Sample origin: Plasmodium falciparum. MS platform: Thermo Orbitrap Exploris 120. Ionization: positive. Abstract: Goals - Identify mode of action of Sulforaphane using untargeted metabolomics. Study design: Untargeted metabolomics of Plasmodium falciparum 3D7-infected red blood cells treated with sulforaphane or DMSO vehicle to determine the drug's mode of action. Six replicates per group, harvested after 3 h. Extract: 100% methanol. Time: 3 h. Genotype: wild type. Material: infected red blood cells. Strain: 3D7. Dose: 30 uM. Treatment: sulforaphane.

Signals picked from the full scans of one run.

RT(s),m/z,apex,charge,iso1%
423,762.859,2.6e5,-,-
423,212.104,2.4e5,-,-
423,104.107,2.3e5,-,-
424,88.076,9.2e5,-,-
424,251.070,4.0e5,-,-
425,679.481,3.4e5,-,-
425,814.559,2.6e5,-,-
426,971.674,3.4e5,-,-
427,114.037,2.2e6,-,-
427,104.071,1.6e6,-,-
427,95.060,1.4e6,-,-
427,72.081,1.2e6,-,-
427,501.267,7.7e5,-,-
427,288.093,4.8e5,-,-
427,250.051,2.3e5,-,-
428,180.031,1.1e6,-,-
428,199.217,6.6e5,-,-
428,212.102,4.3e5,-,-
428,463.352,4.2e5,-,-
428,702.544,3.5e5,-,-
428,227.183,3.4e5,-,-
428,172.116,3.4e5,-,-
428,213.178,2.7e5,-,-
428,151.061,2.5e5,-,-
430,361.140,4.0e5,-,-
431,462.349,2.3e6,2,53
432,727.341,4.4e5,2,112
432,585.267,5.1e5,-,-
432,760.539,3.5e5,-,-
432,99.055,2.5e5,-,-
433,229.182,3.0e5,-,-
434,625.323,6.2e5,1,35
434,680.013,2.6e5,-,-
434,198.149,2.5e5,-,-
435,90.634,5.3e5,-,-
435,340.246,5.1e5,-,-
436,125.071,2.4e5,-,-
436,601.408,2.3e5,-,-
438,213.095,3.3e5,-,-
438,116.071,3.0e5,-,-
439,234.077,7.8e5,-,-
439,89.071,6.2e5,-,-
439,128.071,5.4e5,-,-
439,227.170,3.0e5,-,-
439,585.768,3.0e5,-,-
439,382.201,2.2e5,-,-
440,114.037,2.3e6,-,-
440,418.291,1.3e6,-,-
440,199.181,4.2e5,-,-
440,72.044,3.0e5,-,-
441,227.183,3.6e5,-,-
441,453.317,3.6e5,-,-
441,453.376,2.5e5,-,-
442,423.183,9.4e5,-,-
442,235.689,7.2e5,-,-
442,355.223,6.2e5,-,-
442,679.550,5.5e5,1,44
442,679.462,3.4e5,-,-
442,347.150,3.0e5,-,-
442,279.093,3.0e5,-,-
442,666.177,2.7e5,-,-
442,229.182,2.6e5,-,-
442,136.062,2.1e6,-,-
442,298.151,9.2e5,-,-
442,452.322,5.0e5,-,-
442,374.161,4.7e5,-,-
442,212.088,4.5e5,-,-
443,81.045,1.8e6,-,-
443,395.215,8.0e5,-,-
443,213.095,4.0e5,-,-
443,419.295,3.7e5,-,-
443,598.418,2.6e5,-,-
444,212.121,1.6e6,2,22
444,350.268,3.7e5,-,-
444,652.333,3.0e5,-,-
445,150.112,1.7e6,-,-
445,86.060,2.8e5,-,-
446,423.235,1.3e6,1,21
447,255.145,6.7e5,-,-
447,237.196,5.6e5,-,-
447,175.108,3.3e5,-,-
447,174.128,2.8e5,-,-
448,697.522,1.5e6,1,37
448,413.207,4.6e5,-,-
448,661.334,3.1e5,-,-
448,331.254,2.6e5,-,-
449,794.569,3.0e5,-,-
450,550.249,9.8e5,2,34
450,343.173,2.6e5,-,-
451,106.086,4.7e5,-,-
451,344.201,4.2e5,-,-
451,679.481,2.9e5,-,-
451,760.539,2.8e5,-,-
451,582.325,2.6e5,-,-
452,710.275,7.0e5,-,-
452,767.542,2.3e5,-,-
452,493.244,2.3e5,-,-
452,549.748,1.7e6,-,-
452,114.066,1.3e6,-,-
452,349.767,1.2e6,-,-
